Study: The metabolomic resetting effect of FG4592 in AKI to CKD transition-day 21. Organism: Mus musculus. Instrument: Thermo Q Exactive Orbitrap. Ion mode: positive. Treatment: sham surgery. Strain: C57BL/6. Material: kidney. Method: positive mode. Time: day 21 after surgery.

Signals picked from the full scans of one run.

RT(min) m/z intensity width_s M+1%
4.66 130.0 6.0e6 16 6
4.68 132.1 4.6e6 7 8
4.70 268.1 8.1e6 6 11
4.70 118.1 6.9e6 12 -
4.73 279.2 2.5e7 7 -
4.73 132.1 4.9e6 6 8
4.75 100.1 3.1e7 6 -
4.78 232.1 4.4e6 8 -
4.83 100.1 3.8e7 8 -
4.85 149.0 2.5e7 11 -
4.85 130.0 6.7e6 14 2
4.85 132.1 5.5e6 19 7
4.85 280.2 4.8e6 27 -
4.88 232.1 9.6e6 6 13
4.91 137.0 1.4e7 12 4
4.95 100.1 3.5e7 9 6
4.95 300.1 5.7e6 9 11
4.98 279.2 2.6e7 17 -
4.98 137.0 9.6e6 6 1
4.98 234.1 5.6e6 19 11
5.00 232.1 1.7e7 16 12
5.03 137.0 3.5e7 6 0
5.06 137.0 7.1e7 4 5
5.06 149.0 2.4e7 9 -
5.06 269.1 1.6e7 4 11
5.06 284.1 6.0e6 6 10
5.06 152.1 4.0e6 4 9
5.08 100.1 3.4e7 10 6
5.15 279.2 2.5e7 7 -
5.15 149.0 2.5e7 45 -
5.15 132.1 4.3e6 7 -
5.18 279.2 2.4e7 7 -
5.20 217.2 1.5e7 4 20
5.25 217.2 2.2e7 5 13
5.30 279.2 2.4e7 9 -
5.30 232.1 7.8e6 6 20
5.30 478.1 5.3e6 6 16
5.33 118.1 5.5e6 12 -
5.35 232.1 1.3e7 9 12
5.43 279.2 2.3e7 7 19
5.43 132.1 4.8e6 21 8
5.45 100.1 3.4e7 24 0
5.48 279.2 2.4e7 7 18
5.53 100.1 3.2e7 6 6
5.53 118.1 6.1e6 13 -
5.53 130.0 5.8e6 40 1
5.60 100.1 3.2e7 6 -
5.63 279.2 2.3e7 6 -
5.70 120.1 1.2e7 6 -
5.72 280.2 4.1e6 17 11
5.75 166.1 4.0e8 6 13
5.75 162.1 5.5e6 4 12
5.75 149.1 4.8e6 6 9
5.75 131.0 4.4e6 6 10
5.77 166.1 5.2e8 5 2
5.77 230.1 1.0e7 6 9
5.80 166.1 4.0e8 5 3
5.80 100.1 3.4e7 12 -
5.80 279.2 2.4e7 10 -
5.80 162.1 1.1e7 5 6
5.83 166.1 1.1e8 5 10
5.83 149.0 2.0e7 6 2
5.88 279.2 2.4e7 6 -
5.88 149.0 2.3e7 15 -
5.88 324.2 4.3e6 27 19
5.88 132.1 4.2e6 15 7
5.90 130.1 4.6e6 6 -
5.93 149.0 2.1e7 6 -
5.98 279.2 2.3e7 9 18
5.98 149.0 2.2e7 6 -
5.98 298.1 9.0e6 6 15
5.98 130.0 5.4e6 17 -
6.00 384.1 4.0e6 5 15
6.05 220.1 9.0e7 6 12
6.08 242.1 1.1e7 6 3
6.13 100.1 3.2e7 6 0
6.13 149.0 2.2e7 11 -
6.13 132.1 4.0e6 9 7
6.21 100.1 3.4e7 9 0
6.21 280.2 4.1e6 14 -
6.23 149.0 2.1e7 11 -
6.28 100.1 3.2e7 12 -
6.31 302.2 1.4e7 5 26
6.38 149.0 2.1e7 6 -
6.38 243.2 1.7e7 8 6
6.41 521.3 4.4e6 8 -
6.43 279.2 2.1e7 8 -
6.46 132.1 4.3e6 8 7
6.49 149.0 2.1e7 17 0
6.51 118.1 6.2e6 50 -
6.54 149.0 1.9e7 6 -
6.56 304.2 4.1e6 5 11
6.59 130.1 5.8e6 8 -
6.59 132.1 4.3e6 8 -
6.61 149.0 2.1e7 6 -
6.64 130.0 5.9e6 15 -
6.69 149.0 2.1e7 10 -
6.72 205.1 1.7e8 4 12
6.72 189.1 2.2e7 4 3
6.72 146.1 8.3e6 4 6
6.72 144.1 4.5e6 6 -
6.74 156.0 1.6e7 5 1
6.74 256.9 8.8e6 4 -
6.74 159.1 6.4e6 4 9
6.74 384.8 5.3e6 5 11
6.76 200.0 4.3e8 5 10
6.76 188.1 3.8e7 4 1
6.76 205.1 3.6e7 4 -
6.76 155.0 1.1e7 7 -
6.76 118.1 5.5e6 4 16
6.78 156.0 3.9e7 4 0
6.81 200.0 8.3e7 5 -
6.81 100.1 3.5e7 12 -
6.81 154.0 2.5e7 5 2
6.81 149.0 2.1e7 5 -
6.81 118.1 6.2e6 105 8
6.83 100.1 3.3e7 11 -
6.83 261.1 1.1e7 6 -
6.83 202.0 5.4e6 5 -
6.94 100.1 3.1e7 6 0
6.96 130.1 6.0e6 18 -
6.96 132.1 4.4e6 28 7
6.99 100.1 3.5e7 6 0
6.99 279.2 2.2e7 15 18
6.99 149.0 2.1e7 17 -
7.06 190.0 5.0e6 9 10
7.11 130.0 6.2e6 9 -
7.19 279.2 2.1e7 6 -
7.29 100.1 3.6e7 31 -
7.29 149.0 2.2e7 26 -
7.29 279.2 2.1e7 11 -
7.29 132.1 4.0e6 12 -
7.32 130.0 6.0e6 11 -
7.39 317.2 5.3e6 5 11
7.39 130.2 5.2e6 5 -
7.45 130.1 5.7e6 9 -
7.47 132.1 4.3e6 12 -
7.50 130.0 6.5e6 6 -
7.50 83.1 4.5e6 43 -
7.52 300.2 6.8e6 8 11
7.55 130.0 6.5e6 8 -
7.55 294.9 4.2e6 6 -
7.55 599.4 4.1e6 6 34
7.60 377.1 9.0e6 6 17
7.60 130.1 5.0e6 6 -
7.62 149.0 1.9e7 5 -
7.73 279.2 2.1e7 29 18
7.75 100.1 3.4e7 23 -
7.75 130.0 7.0e6 18 -
7.75 132.1 4.0e6 17 -
7.78 226.1 4.2e6 6 12
7.83 180.1 5.4e6 8 8
7.86 279.2 2.2e7 8 -
7.86 180.1 8.9e6 12 5
7.91 130.1 6.2e6 6 1
7.96 226.1 5.8e6 5 -
7.98 149.0 2.0e7 15 -
8.01 100.1 3.3e7 6 -
8.14 149.0 2.0e7 5 -
8.19 130.1 6.1e6 6 -
8.22 100.1 3.2e7 8 -
8.22 149.0 1.9e7 6 -
8.22 316.2 4.0e6 5 -
8.27 149.0 1.9e7 6 -
8.29 130.1 6.4e6 6 -
8.32 100.1 3.3e7 14 -
8.44 149.0 1.9e7 8 -
8.47 149.0 1.9e7 6 -
8.49 100.1 3.5e7 15 0
8.49 279.2 2.1e7 9 -
8.52 149.0 2.0e7 8 -
8.52 130.0 6.4e6 11 1
8.52 118.1 4.8e6 6 6
8.60 149.0 1.9e7 5 -
8.67 100.1 3.3e7 6 1
8.67 316.2 6.8e6 6 17
8.77 198.1 8.7e6 8 10
8.85 242.2 1.9e7 7 16
8.85 130.1 6.3e6 6 -
8.93 100.1 3.4e7 33 -
9.03 149.0 1.9e7 27 -
9.03 174.2 1.5e7 8 -
9.03 430.2 4.0e6 5 -
9.05 174.2 1.1e7 5 -
9.08 149.0 1.9e7 8 -
9.13 130.0 6.9e6 20 -
9.20 279.2 2.0e7 47 -
9.20 179.1 6.9e6 6 2
9.23 100.1 3.2e7 6 1
9.23 83.1 6.4e6 99 -
9.23 200.1 5.4e6 6 13
9.28 130.1 6.6e6 6 -
9.30 279.2 1.9e7 12 -
9.38 130.0 6.9e6 11 4
9.38 118.1 5.1e6 65 -
9.43 149.0 1.8e7 6 1
9.46 100.1 3.4e7 6 6
9.46 130.1 7.1e6 6 -
9.53 100.1 3.6e7 9 1
9.56 130.0 7.9e6 12 -
9.63 218.2 3.5e7 6 18
9.66 131.0 8.5e6 6 12
9.66 243.1 6.9e6 6 12
9.68 100.1 3.6e7 9 6
9.68 279.2 2.0e7 29 -
9.68 149.0 1.9e7 13 1
9.68 131.0 9.8e6 6 10
9.68 206.1 4.5e6 4 12
9.71 130.1 7.1e6 9 -
9.71 218.2 5.4e6 5 -
9.78 118.1 5.0e6 35 6
9.81 149.0 1.9e7 23 -
9.81 262.2 5.6e6 12 -
9.83 100.1 3.5e7 9 5
9.91 100.1 3.4e7 6 -
9.91 279.2 1.9e7 7 -
9.93 130.1 7.0e6 6 -
9.98 130.0 7.3e6 8 6
10.03 100.1 3.3e7 6 6
10.08 83.1 7.5e6 18 -
10.11 149.0 1.8e7 6 -
10.16 130.0 7.4e6 12 -
10.29 149.0 1.8e7 20 -
10.29 130.0 7.9e6 12 1
10.31 118.1 4.8e6 15 -
10.34 83.1 7.5e6 10 -
10.38 223.2 6.3e6 6 10
10.44 100.1 3.4e7 6 6
10.51 130.1 7.3e6 6 -
10.54 171.1 4.9e6 9 10
10.56 130.0 8.1e6 9 -
10.66 130.1 7.6e6 9 -
10.81 130.1 7.2e6 6 7
10.87 279.2 1.9e7 26 -
10.87 83.1 9.3e6 32 -
10.89 130.0 8.3e6 14 6
10.92 149.0 1.6e7 6 -
11.02 118.1 4.7e6 49 -
11.05 149.0 1.9e7 11 -
11.05 83.1 9.4e6 21 -
11.07 130.0 8.0e6 11 -
11.12 149.0 1.8e7 12 -
11.15 100.1 3.4e7 6 6
11.22 130.0 8.4e6 9 -
11.22 155.0 4.4e6 8 8
11.25 100.1 3.5e7 71 6
11.27 149.0 1.7e7 6 -
11.30 279.2 1.9e7 29 18
11.32 83.1 1.0e7 11 -
11.35 291.3 4.1e6 6 -
11.40 130.0 8.9e6 12 6
11.40 118.1 4.3e6 11 7
11.45 219.2 2.6e7 6 15
11.48 149.0 1.8e7 9 2
11.50 313.2 1.0e7 6 21
11.53 130.0 8.4e6 9 -
11.60 149.0 1.7e7 12 1
11.73 226.2 1.3e7 6 13
11.73 244.2 8.7e6 9 -
11.73 266.2 5.7e6 4 15
11.75 279.2 1.8e7 6 -
11.75 149.0 1.7e7 11 1
11.75 130.0 9.2e6 21 -
11.88 269.2 2.3e7 5 19
11.88 155.0 4.5e6 8 -
11.88 118.1 4.3e6 6 6
11.90 83.1 1.1e7 36 -
11.90 485.3 1.1e7 4 32
11.90 467.3 1.0e7 4 33
11.90 697.3 8.8e6 6 36
11.93 279.2 1.9e7 41 -
11.93 118.1 4.6e6 43 6
11.98 213.1 7.7e6 6 13
12.05 291.2 4.5e6 9 -
12.08 155.0 5.5e6 9 -
12.08 385.3 5.3e6 15 11
12.10 291.2 3.3e7 4 23
12.10 149.0 1.8e7 8 1
12.10 130.0 9.6e6 18 -
12.15 318.3 8.6e6 6 -
12.15 362.3 7.5e6 5 -
12.15 256.3 4.5e6 21 20
12.21 130.1 9.1e6 7 -
12.21 155.0 6.1e6 11 -
12.21 284.3 4.4e6 30 20
12.23 485.3 4.6e6 4 35
12.28 83.1 1.4e7 27 -
12.28 130.1 9.8e6 6 -
12.28 448.3 7.5e6 7 26
12.30 274.3 3.0e8 5 17
12.30 318.3 6.4e7 6 -
12.30 111.0 9.4e6 6 2
12.30 155.0 5.4e6 7 6
12.30 256.3 5.2e6 13 -
12.33 288.3 1.1e7 7 -
12.33 340.3 9.2e6 5 16
12.33 155.0 6.5e6 7 5
12.35 318.3 1.6e8 4 30
12.35 230.2 9.1e6 7 26
12.35 384.3 7.5e6 6 -
12.38 363.3 1.1e7 6 -
12.40 472.3 5.9e6 6 29
12.43 288.3 2.0e8 7 -
12.43 83.1 1.4e7 10 1
12.45 697.3 3.7e7 6 38
12.45 244.3 1.4e7 6 -
12.45 843.4 1.2e7 6 43
12.45 763.4 9.1e6 7 43
12.45 807.4 8.1e6 7 41
12.45 295.2 7.7e6 6 19
12.45 617.4 6.8e6 6 42
12.48 100.1 3.1e7 6 -
12.48 467.3 2.8e7 7 33
12.48 279.2 1.7e7 9 -
12.50 340.3 9.0e6 15 -
12.52 289.3 1.1e8 6 9
12.52 83.1 1.5e7 10 1
12.52 332.3 5.1e6 6 6
12.55 244.3 5.0e7 4 -
12.55 130.1 9.9e6 7 -
12.55 331.2 8.2e6 6 21
12.55 295.2 4.3e6 6 -
12.55 353.2 4.2e6 6 -
12.55 313.2 4.0e6 6 23
12.57 83.1 1.4e7 8 10
12.57 110.0 9.8e6 6 -
12.57 163.1 8.0e6 5 12
12.57 155.0 5.9e6 24 -
12.60 130.1 8.4e6 6 -
12.62 288.3 6.3e8 9 19
12.62 228.2 2.2e7 9 15
12.62 214.3 9.0e6 9 16
12.65 244.3 3.9e7 6 16
12.65 469.3 3.2e7 11 34
12.65 423.3 2.4e7 7 31
12.65 332.3 2.1e7 6 20
12.65 827.4 1.8e7 7 47
12.65 451.3 1.5e7 7 33
12.65 83.1 1.5e7 6 1
12.65 441.3 1.1e7 6 26
12.65 384.3 8.6e6 4 29
12.65 601.4 5.3e6 6 44
12.67 681.3 2.2e7 5 43
12.67 304.3 1.3e7 6 17
12.67 747.4 1.2e7 6 45
12.70 316.3 8.2e6 6 19
12.72 83.1 1.3e7 9 -
12.75 279.2 1.5e7 5 -
12.75 297.2 7.3e6 4 20
12.77 286.3 1.8e7 6 19
12.77 268.3 4.6e6 5 8
12.77 297.2 4.5e6 8 32
12.80 293.2 7.8e6 5 -
12.80 118.1 4.4e6 34 -
12.82 496.3 3.4e7 5 -
12.85 149.0 1.3e7 12 -
12.87 496.3 6.2e7 9 27
12.87 310.3 4.4e6 6 21
12.87 518.3 4.3e6 13 25
12.90 316.3 1.2e7 4 -
12.90 158.2 9.5e6 6 13
12.92 303.3 1.6e7 6 10
12.92 130.1 9.0e6 12 8
12.95 100.1 3.1e7 7 -
12.95 111.0 1.5e7 21 -
12.95 83.1 1.5e7 12 -
12.95 347.3 8.6e6 6 12
12.95 390.4 8.3e6 7 22
12.97 279.2 1.7e7 12 -
12.97 155.0 5.3e6 7 12
12.99 316.3 1.0e8 8 15
12.99 100.1 3.2e7 6 -
12.99 341.3 2.5e7 9 -
12.99 317.3 1.8e7 10 -
12.99 149.0 1.4e7 9 -
13.02 496.3 5.2e7 15 -
13.02 387.2 4.5e6 5 -
13.04 340.3 2.1e7 10 -
13.04 342.3 1.4e7 6 9
13.07 111.0 1.5e7 9 -
13.07 110.0 9.3e6 7 -
13.10 316.3 2.9e8 9 -
13.10 272.3 1.9e7 8 24
13.10 110.0 9.8e6 4 -
13.10 130.1 9.3e6 6 -
13.10 300.3 6.4e6 6 19
13.12 316.3 1.9e8 9 34
13.12 111.0 1.6e7 6 -
13.12 331.2 6.1e6 6 19
13.12 353.2 5.9e6 6 19
13.12 300.3 5.5e6 6 23
13.12 295.2 4.7e6 6 -
13.17 316.3 3.0e8 10 21
13.17 83.1 1.6e7 12 -
13.19 110.0 9.5e6 9 -
13.19 360.3 8.6e6 6 24
13.22 316.3 1.0e8 4 -
13.22 329.2 9.5e6 4 4
13.22 362.3 6.5e6 7 12
13.24 100.1 3.0e7 19 -
